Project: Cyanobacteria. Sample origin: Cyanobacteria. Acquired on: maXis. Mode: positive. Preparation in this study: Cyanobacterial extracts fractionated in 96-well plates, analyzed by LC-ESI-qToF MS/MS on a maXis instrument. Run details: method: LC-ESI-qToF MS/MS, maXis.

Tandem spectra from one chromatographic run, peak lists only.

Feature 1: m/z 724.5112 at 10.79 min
158.964 [38];
171.071 [51];
218.081 [62];
226.955 [48];
227.966 [44];
252.873 [41];
253.874 [34];
259.207 [35];
273.217 [32];
284.268 [32];
287.329 [41];
315.156 [37];
352.896 [44];
364.934 [34];
386.860 [31];
425.228 [32];
441.294 [57];
460.280 [31];
505.036 [35];
509.334 [34];
548.500 [84];
550.541 [35];
576.457 [34];
585.961 [39];
588.508 [36];
590.547 [51];
648.873 [40];
657.407 [37];
659.368 [68];
679.512 [40];
683.361 [34];
685.433 [100];
686.438 [92];
706.547 [35];
721.411 [33];
722.511 [62]

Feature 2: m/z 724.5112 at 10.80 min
189.059 [31];
226.951 [90];
227.959 [27];
250.964 [35];
253.876 [44];
284.791 [35];
285.927 [28];
286.143 [28];
306.179 [29];
307.123 [29];
320.862 [30];
362.933 [40];
388.847 [29];
422.408 [35];
430.921 [72];
437.874 [29];
454.223 [29];
468.376 [28];
498.891 [28];
518.913 [27];
525.850 [34];
548.508 [80];
550.535 [42];
634.890 [32];
657.355 [35];
676.722 [28];
685.432 [100];
685.500 [28];
686.429 [74];
706.489 [53];
720.952 [31];
721.524 [37];
721.968 [37];
722.171 [29];
722.506 [97];
722.589 [30]

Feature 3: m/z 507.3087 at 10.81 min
173.076 [30];
183.208 [30];
199.092 [30];
239.111 [35];
240.146 [40];
241.267 [35];
255.290 [30];
256.295 [36];
265.164 [43];
268.298 [32];
284.331 [35];
286.975 [38];
300.971 [30];
303.157 [38];
311.305 [38];
324.351 [30];
337.920 [39];
352.899 [37];
355.236 [50];
372.162 [32];
372.938 [40];
381.232 [42];
437.241 [82];
438.227 [31];
441.301 [100];
442.312 [63];
468.789 [34];
488.279 [33];
501.396 [34];
504.320 [47];
504.366 [33];
504.515 [70];
504.829 [31];
505.321 [68];
505.383 [70];
505.545 [39]

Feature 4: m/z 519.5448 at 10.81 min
129.987 [40];
158.972 [49];
181.952 [40];
184.885 [36];
221.148 [48];
226.952 [33];
233.118 [35];
240.262 [33];
264.128 [34];
264.280 [34];
267.763 [36];
268.287 [35];
268.311 [34];
270.312 [50];
271.328 [33];
284.291 [37];
315.166 [37];
319.118 [33];
330.845 [31];
405.324 [31];
424.312 [44];
431.505 [32];
441.297 [66];
442.305 [52];
455.319 [67];
457.308 [34];
464.297 [33];
476.934 [38];
477.313 [58];
504.333 [35];
516.342 [60];
516.504 [33];
517.221 [66];
517.302 [40];
517.366 [100];
517.524 [32]

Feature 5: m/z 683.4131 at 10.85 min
139.137 [42];
188.108 [46];
200.121 [48];
210.980 [45];
216.930 [46];
217.004 [42];
226.951 [48];
281.108 [58];
282.276 [79];
283.265 [47];
300.305 [79];
320.987 [45];
353.262 [48];
379.931 [54];
411.893 [45];
422.367 [59];
462.678 [48];
480.936 [46];
498.904 [46];
546.020 [43];
606.413 [50];
608.895 [45];
613.367 [54];
628.642 [46];
649.654 [52];
651.902 [50];
662.657 [45];
666.641 [44];
680.424 [75];
680.512 [71];
680.604 [50];
681.166 [43];
681.375 [64];
681.439 [61];
681.525 [71];
681.881 [100]

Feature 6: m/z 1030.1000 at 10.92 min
215.069 [8];
226.951 [32];
265.954 [9];
266.965 [8];
294.938 [11];
362.926 [8];
376.192 [8];
388.861 [8];
437.182 [8];
447.908 [8];
455.317 [8];
469.935 [8];
494.565 [100];
495.564 [55];
496.565 [9];
500.865 [8];
551.492 [10];
566.895 [8];
571.134 [8];
583.880 [8];
584.842 [8];
591.246 [9];
593.212 [8];
593.464 [9];
669.054 [8];
719.300 [8];
723.405 [9];
726.803 [11];
759.368 [10];
759.785 [10];
761.893 [9];
828.790 [8];
860.580 [8];
863.829 [9];
906.858 [9];
1026.707 [8]

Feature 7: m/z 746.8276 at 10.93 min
128.954 [7];
129.987 [7];
154.127 [8];
171.065 [6];
197.982 [7];
200.954 [8];
209.137 [8];
220.214 [7];
226.952 [8];
227.953 [6];
241.134 [7];
269.999 [7];
272.043 [7];
282.157 [7];
286.220 [8];
315.095 [6];
336.924 [8];
362.925 [9];
438.244 [7];
495.593 [8];
515.853 [8];
547.881 [7];
607.300 [7];
613.076 [8];
614.338 [6];
653.315 [8];
681.867 [7];
694.340 [7];
709.378 [100];
709.509 [8];
709.689 [7];
710.380 [17];
711.378 [11];
742.794 [6];
743.517 [12];
744.426 [8]

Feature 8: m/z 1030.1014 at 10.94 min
148.004 [8];
197.078 [10];
226.954 [8];
362.921 [8];
368.952 [11];
379.931 [8];
401.123 [7];
439.157 [8];
457.316 [8];
479.205 [9];
488.776 [8];
494.513 [8];
494.566 [100];
495.569 [50];
496.566 [14];
497.900 [8];
502.886 [8];
505.554 [11];
534.225 [8];
556.791 [8];
566.886 [14];
582.847 [11];
583.866 [9];
622.951 [9];
649.490 [8];
674.218 [8];
677.468 [10];
691.934 [8];
780.547 [8];
794.571 [8];
855.847 [8];
865.709 [9];
918.784 [10];
966.959 [8];
987.758 [9];
1027.712 [13]

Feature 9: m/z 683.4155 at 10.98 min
129.986 [43];
157.078 [44];
199.086 [58];
209.042 [46];
216.924 [43];
226.958 [54];
228.058 [45];
263.121 [43];
264.273 [45];
265.170 [60];
282.276 [89];
283.227 [48];
303.139 [43];
305.169 [45];
305.868 [58];
325.071 [69];
341.209 [51];
343.222 [53];
379.910 [78];
391.196 [43];
420.132 [49];
429.864 [52];
442.308 [45];
550.263 [45];
600.852 [47];
609.354 [45];
613.341 [73];
648.895 [49];
651.397 [45];
658.747 [62];
665.450 [52];
666.634 [60];
680.443 [53];
681.388 [99];
681.452 [85];
681.883 [100]

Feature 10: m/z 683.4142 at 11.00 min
122.953 [34];
144.000 [29];
150.133 [65];
151.142 [38];
158.967 [100];
171.063 [30];
203.105 [32];
205.118 [28];
226.960 [39];
254.282 [35];
265.884 [29];
265.962 [55];
281.068 [33];
282.276 [65];
287.146 [28];
300.287 [33];
332.229 [38];
346.783 [30];
357.242 [35];
375.394 [33];
382.386 [33];
410.404 [33];
436.783 [39];
499.900 [30];
521.887 [31];
527.256 [30];
547.457 [36];
599.458 [34];
613.344 [39];
613.456 [36];
635.060 [31];
681.378 [54];
681.453 [32];
681.539 [62];
681.623 [30];
681.882 [39]

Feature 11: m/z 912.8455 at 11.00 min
218.946 [4];
226.951 [24];
494.566 [100];
495.569 [58];
496.573 [11];
497.576 [4];
565.229 [5];
582.217 [5];
631.260 [4];
632.248 [6];
632.393 [4];
909.553 [5];
910.551 [12];
910.658 [5]

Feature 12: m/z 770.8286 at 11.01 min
119.084 [15];
129.987 [15];
158.963 [28];
175.954 [13];
216.918 [12];
224.159 [14];
226.951 [100];
227.953 [30];
260.126 [13];
265.982 [14];
334.701 [14];
342.232 [15];
362.235 [21];
401.953 [13];
428.236 [17];
430.916 [46];
430.967 [13];
469.928 [19];
488.825 [12];
494.556 [20];
498.900 [35];
499.902 [13];
502.872 [14];
566.889 [34];
595.241 [14];
636.289 [14];
671.364 [13];
705.438 [12];
706.644 [16];
707.458 [13];
766.526 [26];
766.571 [13];
767.545 [21];
767.695 [13];
768.555 [14];
769.157 [13]

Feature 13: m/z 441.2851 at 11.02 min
130.166 [7];
143.109 [6];
146.098 [7];
152.095 [5];
158.962 [6];
166.163 [6];
189.092 [5];
215.251 [5];
217.106 [9];
232.086 [6];
242.924 [5];
258.188 [5];
275.111 [6];
315.160 [5];
315.191 [6];
318.208 [6];
329.692 [6];
371.161 [12];
395.238 [8];
399.240 [5];
400.183 [6];
423.808 [5];
435.142 [5];
437.478 [5];
438.236 [14];
438.504 [100];
439.245 [6];
439.287 [5];
439.341 [6];
439.458 [4];
439.505 [82]

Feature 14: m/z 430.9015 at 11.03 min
150.126 [9];
153.133 [5];
158.927 [5];
158.965 [16];
158.987 [6];
177.110 [4];
226.849 [5];
226.953 [100];
227.083 [5];
227.956 [15];
228.950 [4];
246.064 [4];
275.164 [5];
294.936 [5];
311.296 [5];
320.867 [5];
362.926 [5];
365.177 [4];
390.374 [4];
404.851 [4];
415.227 [6];
427.253 [5];
428.289 [13];
429.170 [8];
429.214 [5];
429.240 [8];
429.286 [6];
429.319 [24]

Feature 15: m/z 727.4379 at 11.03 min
129.987 [35];
136.106 [36];
158.963 [36];
171.091 [37];
226.952 [37];
252.872 [47];
253.886 [42];
258.975 [48];
261.128 [35];
265.962 [45];
287.174 [37];
287.319 [36];
300.971 [37];
301.209 [37];
302.831 [42];
321.240 [36];
331.034 [40];
336.948 [36];
351.310 [36];
353.075 [34];
362.926 [37];
406.956 [37];
413.259 [39];
496.573 [34];
524.825 [100];
529.365 [40];
593.330 [37];
659.858 [42];
661.817 [40];
664.400 [38];
685.433 [66];
698.988 [50];
725.401 [71];
725.440 [38];
725.520 [46];
725.902 [55]

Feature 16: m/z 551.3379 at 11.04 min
129.991 [80];
132.983 [55];
162.906 [46];
170.093 [56];
175.142 [51];
186.088 [61];
188.097 [54];
219.093 [52];
226.951 [46];
228.251 [46];
254.287 [55];
255.282 [65];
265.969 [89];
282.332 [58];
283.281 [58];
287.147 [52];
293.130 [61];
298.330 [59];
301.233 [58];
315.194 [53];
333.337 [46];
420.362 [51];
453.795 [51];
464.522 [95];
465.507 [49];
475.449 [52];
481.263 [100];
548.270 [49];
548.405 [78];
548.582 [52];
549.345 [52];
549.477 [75];
549.574 [60]

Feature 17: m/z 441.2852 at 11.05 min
158.969 [5];
172.113 [6];
191.012 [6];
199.095 [5];
214.254 [5];
217.103 [5];
226.954 [8];
235.057 [7];
259.111 [5];
267.294 [5];
275.111 [6];
287.284 [7];
302.138 [6];
303.243 [5];
304.982 [5];
315.160 [7];
329.203 [5];
357.380 [7];
369.177 [6];
371.164 [6];
372.208 [8];
375.822 [7];
389.180 [5];
423.332 [5];
431.727 [6];
438.245 [13];
438.501 [100];
439.248 [4];
439.461 [6];
439.509 [92]

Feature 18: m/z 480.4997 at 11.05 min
111.115 [19];
127.148 [20];
158.964 [19];
178.995 [21];
185.890 [26];
200.200 [23];
228.235 [24];
242.288 [24];
252.884 [25];
256.263 [94];
280.084 [20];
284.287 [23];
285.303 [22];
286.310 [21];
310.175 [23];
315.165 [20];
328.128 [20];
338.154 [20];
348.189 [23];
359.113 [22];
395.138 [22];
405.716 [28];
415.316 [24];
431.103 [36];
439.148 [25];
441.298 [100];
442.302 [43];
444.939 [21];
451.225 [21];
462.264 [26];
474.806 [27];
477.494 [28];
478.377 [39]

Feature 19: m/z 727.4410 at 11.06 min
132.985 [37];
142.935 [38];
153.063 [34];
190.122 [47];
217.100 [31];
226.952 [95];
241.038 [34];
252.879 [46];
265.968 [39];
285.183 [30];
300.960 [33];
301.184 [31];
323.970 [34];
339.322 [46];
359.154 [34];
362.921 [34];
388.881 [30];
430.907 [50];
455.313 [35];
494.397 [32];
494.572 [54];
495.557 [30];
561.869 [32];
581.267 [36];
587.970 [33];
612.863 [34];
627.489 [42];
657.357 [34];
668.602 [40];
685.435 [43];
686.447 [38];
697.446 [45];
723.490 [56];
724.537 [33];
724.734 [40];
725.398 [100]

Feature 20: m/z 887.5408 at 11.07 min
226.956 [8];
294.938 [14];
330.197 [7];
404.918 [7];
426.931 [7];
441.300 [9];
455.315 [100];
456.314 [35];
469.325 [8];
475.235 [8];
494.563 [40];
495.568 [15];
496.572 [11];
503.245 [15];
504.256 [11];
531.244 [12];
536.246 [9];
548.039 [8];
548.238 [12];
549.252 [37];
550.253 [23];
552.507 [8];
559.231 [9];
564.268 [14];
591.258 [42];
592.266 [12];
593.251 [11];
608.259 [33];
609.269 [77];
609.626 [9];
610.271 [20];
611.269 [8];
611.328 [7];
815.492 [12];
834.227 [8];
885.669 [13]

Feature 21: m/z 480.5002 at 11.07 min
94.068 [23];
120.988 [26];
149.023 [24];
189.018 [19];
209.125 [25];
215.119 [24];
226.954 [17];
255.932 [18];
256.263 [58];
257.268 [14];
289.190 [22];
299.188 [21];
327.102 [22];
330.266 [23];
388.277 [18];
399.315 [17];
410.907 [17];
413.287 [20];
434.245 [16];
441.298 [100];
442.294 [59];
443.315 [15];
465.382 [18];
466.361 [17];
477.499 [23];
478.314 [12];
478.364 [16];
478.399 [22];
478.491 [18]

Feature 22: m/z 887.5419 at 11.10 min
107.008 [8];
122.098 [11];
226.953 [41];
362.923 [8];
438.503 [9];
441.304 [16];
451.225 [8];
455.315 [42];
456.317 [23];
457.284 [9];
457.318 [13];
459.336 [8];
469.327 [16];
473.065 [8];
475.215 [8];
494.567 [20];
495.565 [34];
496.568 [15];
515.247 [11];
517.264 [8];
531.238 [12];
536.235 [8];
549.250 [18];
550.245 [8];
591.259 [29];
592.267 [18];
593.267 [11];
608.262 [27];
609.270 [100];
610.275 [47];
611.290 [13];
634.868 [8];
816.533 [9];
883.597 [9];
883.697 [11];
885.724 [10]

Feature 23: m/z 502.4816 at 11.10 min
122.096 [40];
158.972 [31];
160.996 [36];
182.896 [32];
184.890 [33];
185.885 [32];
189.087 [40];
226.948 [42];
227.089 [29];
227.957 [33];
253.065 [29];
253.880 [29];
285.295 [32];
300.969 [71];
320.864 [66];
344.256 [37];
359.208 [44];
379.163 [33];
388.847 [45];
399.244 [31];
432.918 [33];
433.247 [34];
433.740 [43];
437.234 [67];
438.242 [28];
441.149 [28];
455.454 [30];
458.944 [43];
459.204 [29];
460.164 [35];
460.309 [33];
488.420 [32];
491.376 [37];
499.464 [31];
500.521 [100]

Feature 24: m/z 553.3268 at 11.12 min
108.092 [11];
157.081 [8];
212.234 [7];
216.925 [8];
226.950 [9];
230.083 [9];
240.264 [15];
254.285 [18];
255.283 [7];
265.949 [8];
287.140 [7];
311.709 [10];
352.888 [8];
413.316 [9];
441.216 [22];
442.223 [11];
464.512 [8];
465.207 [8];
467.158 [8];
497.279 [100];
497.412 [9];
498.215 [9];
498.283 [56];
499.277 [16];
499.331 [8];
511.347 [8];
513.407 [8];
518.306 [8];
519.349 [8];
520.801 [8];
527.622 [7];
530.332 [8];
550.623 [49];
551.291 [9];
551.356 [79];
551.632 [31]

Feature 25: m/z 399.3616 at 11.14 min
78.056 [25];
103.055 [38];
105.070 [100];
106.076 [30];
129.987 [17];
154.990 [20];
158.965 [22];
197.971 [27];
226.947 [16];
265.963 [16];
266.177 [18];
268.303 [43];
275.062 [15];
283.261 [28];
283.292 [16];
296.139 [17];
298.246 [19];
311.302 [22];
372.362 [30];
372.404 [24];
373.365 [37];
375.151 [14];
397.221 [23];
397.263 [22];
397.355 [18];
397.747 [21]

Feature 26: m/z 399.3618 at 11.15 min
102.017 [16];
103.025 [17];
105.041 [100];
106.043 [12];
129.950 [30];
190.843 [16];
197.923 [17];
226.878 [14];
229.005 [16];
231.031 [23];
258.976 [15];
265.888 [14];
268.224 [81];
269.225 [28];
273.047 [14];
283.182 [18];
296.830 [17];
307.337 [13];
319.131 [14];
327.107 [17];
329.154 [17];
333.039 [14];
341.054 [16];
346.237 [20];
372.260 [63];
373.258 [16];
397.071 [14]

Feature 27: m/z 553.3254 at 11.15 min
122.060 [9];
161.090 [10];
200.890 [10];
209.075 [10];
228.157 [9];
232.909 [11];
254.213 [8];
255.211 [9];
282.246 [12];
304.049 [8];
309.125 [8];
310.221 [9];
362.819 [9];
368.309 [10];
452.367 [8];
465.080 [9];
465.114 [8];
483.116 [10];
485.156 [9];
493.405 [8];
497.137 [56];
498.140 [14];
506.168 [8];
510.816 [11];
515.852 [12];
520.150 [9];
525.182 [8];
535.211 [8];
549.386 [10];
549.456 [8];
550.147 [13];
550.197 [9];
550.261 [9];
550.469 [43];
551.200 [100];
551.475 [10]

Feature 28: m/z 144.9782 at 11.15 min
68.046 [4];
100.081 [6];
103.926 [66];
105.923 [25];
121.931 [56];
123.928 [36];
131.925 [100];
132.032 [4];
132.930 [6];
133.922 [29];
135.069 [5]

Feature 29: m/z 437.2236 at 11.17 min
123.117 [5];
149.019 [4];
184.882 [4];
190.002 [5];
198.021 [6];
214.256 [5];
218.913 [4];
232.971 [5];
236.980 [5];
252.873 [6];
253.055 [4];
301.125 [5];
301.159 [5];
320.850 [6];
321.142 [4];
343.288 [5];
351.179 [4];
357.337 [4];
369.125 [5];
369.167 [4];
371.152 [5];
372.148 [5];
374.256 [4];
395.263 [5];
397.271 [4];
406.218 [6];
434.198 [4];
434.270 [14];
435.207 [7];
435.283 [3];
435.332 [6];
437.223 [100]

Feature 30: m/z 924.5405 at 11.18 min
158.962 [9];
186.184 [8];
189.136 [8];
226.946 [30];
228.949 [7];
362.912 [8];
410.929 [8];
430.902 [10];
441.287 [14];
443.309 [9];
494.550 [100];
495.556 [52];
521.198 [17];
522.198 [10];
537.209 [46];
538.214 [9];
542.212 [8];
543.914 [8];
555.222 [17];
556.217 [18];
557.219 [9];
565.195 [9];
582.198 [9];
583.203 [11];
613.218 [17];
625.205 [11];
643.220 [16];
645.243 [21];
646.256 [11];
651.825 [8];
787.824 [8];
921.511 [49];
921.992 [20];
922.511 [18];
922.802 [9];
924.549 [25]

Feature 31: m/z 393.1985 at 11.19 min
107.991 [29];
149.062 [32];
150.073 [45];
159.004 [100];
176.105 [26];
184.934 [27];
189.126 [36];
191.080 [33];
218.980 [28];
223.186 [27];
227.011 [53];
243.141 [27];
256.928 [33];
271.141 [38];
289.210 [31];
327.181 [37];
327.293 [26];
329.332 [24];
340.414 [30];
349.154 [26];
350.372 [37];
390.372 [30];
391.213 [28];
391.292 [61];
391.336 [26];
391.367 [36]

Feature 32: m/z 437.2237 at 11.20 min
130.017 [52];
150.068 [47];
172.167 [45];
183.015 [60];
184.941 [39];
189.058 [43];
227.014 [41];
269.185 [37];
294.360 [37];
315.242 [61];
320.939 [54];
369.347 [46];
371.256 [58];
414.230 [49];
434.399 [100];
434.729 [36];
435.398 [69]

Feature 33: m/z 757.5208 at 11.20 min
128.982 [56];
131.027 [65];
142.973 [53];
159.005 [58];
196.151 [61];
216.979 [53];
227.007 [100];
244.013 [58];
266.028 [53];
275.019 [53];
320.947 [71];
337.193 [54];
349.291 [58];
447.243 [57];
448.023 [58];
449.017 [57];
455.412 [53];
470.042 [63];
474.519 [54];
483.353 [62];
494.692 [75];
499.035 [58];
511.517 [62];
555.590 [53];
560.649 [56];
561.517 [58];
615.486 [59];
674.549 [67];
685.609 [63];
686.606 [57];
713.330 [56];
725.628 [65];
753.756 [67];
754.026 [63];
755.136 [77];
755.650 [90]

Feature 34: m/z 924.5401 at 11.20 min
159.004 [15];
173.117 [10];
227.011 [20];
287.239 [11];
363.015 [14];
431.023 [11];
441.402 [21];
442.409 [13];
494.689 [100];
495.693 [33];
521.348 [10];
537.362 [54];
538.367 [28];
539.363 [11];
540.374 [11];
555.373 [11];
556.367 [15];
558.368 [11];
565.336 [11];
583.365 [19];
584.370 [19];
613.393 [15];
614.411 [11];
625.397 [14];
626.388 [10];
631.408 [15];
643.406 [35];
644.413 [17];
645.425 [25];
646.428 [18];
647.441 [13];
652.039 [19];
703.034 [12];
921.772 [47];
922.235 [16];
922.766 [44]

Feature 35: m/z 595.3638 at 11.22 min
150.135 [23];
214.017 [20];
226.949 [100];
228.235 [19];
268.261 [20];
272.295 [23];
283.325 [19];
294.938 [20];
314.335 [21];
320.861 [19];
321.878 [20];
341.238 [20];
355.073 [22];
357.056 [19];
362.919 [27];
363.933 [22];
375.189 [19];
388.853 [22];
411.125 [22];
426.458 [19];
442.126 [22];
462.086 [19];
464.532 [21];
488.212 [19];
492.568 [22];
513.229 [20];
516.869 [21];
525.287 [60];
526.281 [33];
548.611 [21];
550.582 [20];
563.374 [26];
592.546 [22];
592.892 [22];
593.329 [39];
593.650 [19]

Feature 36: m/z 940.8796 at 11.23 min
224.940 [10];
226.951 [23];
227.947 [10];
259.859 [9];
261.144 [10];
263.157 [10];
265.960 [12];
265.997 [9];
291.200 [10];
311.290 [10];
362.927 [15];
387.179 [10];
388.163 [9];
404.237 [10];
423.340 [10];
465.224 [10];
485.294 [10];
494.569 [100];
494.963 [11];
495.565 [64];
496.563 [17];
499.054 [10];
522.597 [19];
556.405 [9];
559.296 [10];
566.886 [19];
567.885 [10];
622.210 [10];
661.222 [19];
662.237 [12];
702.863 [13];
704.305 [15];
741.859 [10];
809.856 [13];
937.561 [14];
937.931 [10]

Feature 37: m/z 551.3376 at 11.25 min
127.068 [51];
134.018 [51];
134.048 [47];
136.053 [62];
155.107 [51];
179.126 [64];
227.007 [56];
262.316 [58];
271.152 [69];
328.296 [54];
331.249 [49];
353.247 [49];
364.373 [51];
465.661 [47];
481.395 [86];
488.048 [56];
509.508 [53];
521.725 [58];
525.482 [64];
548.478 [62];
548.721 [47];
548.949 [54];
549.351 [100];
549.485 [53];
549.527 [74]

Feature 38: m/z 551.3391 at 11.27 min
108.111 [50];
150.164 [53];
159.005 [53];
183.115 [59];
186.136 [71];
227.191 [55];
228.023 [55];
256.000 [58];
305.049 [65];
329.320 [50];
442.411 [56];
451.424 [47];
466.678 [47];
468.271 [47];
471.234 [49];
472.462 [56];
479.414 [51];
481.383 [87];
482.389 [78];
484.435 [49];
485.465 [76];
492.678 [51];
494.700 [63];
504.389 [58];
507.905 [49];
520.715 [53];
535.604 [53];
548.692 [54];
548.723 [100];
549.466 [63];
549.526 [54]

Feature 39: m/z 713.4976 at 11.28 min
139.071 [24];
141.095 [23];
159.001 [23];
184.934 [26];
227.011 [26];
229.167 [34];
244.010 [27];
271.122 [22];
271.151 [24];
283.219 [20];
295.191 [21];
313.323 [23];
325.262 [22];
341.252 [25];
380.202 [27];
413.316 [22];
431.031 [39];
491.134 [22];
509.256 [27];
545.530 [21];
558.611 [24];
576.253 [26];
577.496 [25];
603.081 [25];
609.614 [20];
647.640 [26];
654.718 [22];
682.049 [48];
682.628 [21];
691.953 [31];
709.627 [21];
710.673 [31];
711.073 [23];
711.612 [100];
711.713 [22];
711.811 [22]

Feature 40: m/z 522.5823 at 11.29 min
135.985 [7];
184.887 [8];
191.067 [10];
240.273 [8];
241.270 [7];
252.869 [8];
261.128 [7];
269.299 [9];
270.316 [17];
279.169 [8];
294.759 [7];
298.348 [7];
328.864 [9];
387.046 [12];
388.851 [13];
409.379 [9];
453.222 [7];
455.500 [7];
456.836 [7];
477.237 [8];
480.355 [8];
480.511 [100];
481.512 [31];
501.292 [7];
519.281 [7];
519.351 [14];
519.470 [29];
519.559 [40];
519.672 [7];
520.301 [7];
520.440 [20];
520.476 [44];
520.570 [41]
